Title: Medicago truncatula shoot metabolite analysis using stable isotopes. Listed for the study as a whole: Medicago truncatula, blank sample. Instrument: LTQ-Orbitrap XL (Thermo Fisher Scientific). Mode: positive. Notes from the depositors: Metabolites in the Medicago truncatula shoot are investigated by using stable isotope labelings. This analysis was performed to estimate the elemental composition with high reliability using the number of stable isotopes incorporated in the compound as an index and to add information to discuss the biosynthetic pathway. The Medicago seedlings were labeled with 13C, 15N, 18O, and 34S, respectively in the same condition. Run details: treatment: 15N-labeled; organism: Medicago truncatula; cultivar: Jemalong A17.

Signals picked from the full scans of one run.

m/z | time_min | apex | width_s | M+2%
271.154 | 24.50 | 4.4e5 | 10 | -
184.573 | 24.50 | 1.8e5 | 10 | -
453.234 | 24.50 | 1.7e5 | 8 | -
712.273 | 24.50 | 1.6e5 | 12 | -
724.340 | 24.50 | 1.3e5 | 8 | -
436.218 | 24.54 | 6.7e5 | 11 | -
441.174 | 24.54 | 2.2e5 | 11 | -
505.135 | 24.54 | 1.2e5 | 11 | -
1091.528 | 24.57 | 5.6e5 | 9 | 21
1108.555 | 24.57 | 3.8e5 | 9 | 23
565.241 | 24.57 | 2.6e5 | 9 | -
457.156 | 24.57 | 2.0e5 | 9 | -
785.194 | 24.57 | 1.6e5 | 9 | -
1113.511 | 24.57 | 1.1e5 | 9 | -
417.176 | 24.61 | 2.4e5 | 9 | -
481.265 | 24.61 | 2.1e5 | 20 | -
415.161 | 24.61 | 2.1e5 | 9 | -
665.283 | 24.61 | 2.0e5 | 9 | -
1415.634 | 24.61 | 1.8e5 | 11 | 30
452.213 | 24.61 | 1.6e5 | 11 | -
435.187 | 24.61 | 1.3e5 | 9 | -
669.270 | 24.61 | 1.2e5 | 9 | -
793.315 | 24.65 | 7.8e5 | 12 | -
563.190 | 24.65 | 4.7e5 | 9 | -
377.181 | 24.65 | 4.1e5 | 12 | -
647.272 | 24.65 | 3.0e5 | 9 | -
473.202 | 24.65 | 2.8e5 | 12 | -
1121.539 | 24.65 | 2.7e5 | 12 | -
490.229 | 24.65 | 2.2e5 | 9 | -
1121.575 | 24.65 | 1.5e5 | 12 | 24
651.259 | 24.65 | 1.5e5 | 9 | -
1138.566 | 24.65 | 1.3e5 | 9 | -
648.267 | 24.65 | 1.2e5 | 9 | -
843.438 | 24.65 | 1.2e5 | 16 | -
533.130 | 24.73 | 2.0e5 | 9 | -
1402.650 | 24.77 | 7.9e5 | 13 | 30
735.256 | 24.77 | 4.4e5 | 13 | -
519.332 | 24.77 | 2.8e5 | 13 | -
1407.605 | 24.77 | 2.7e5 | 13 | 30
929.475 | 24.77 | 2.1e5 | 11 | 18
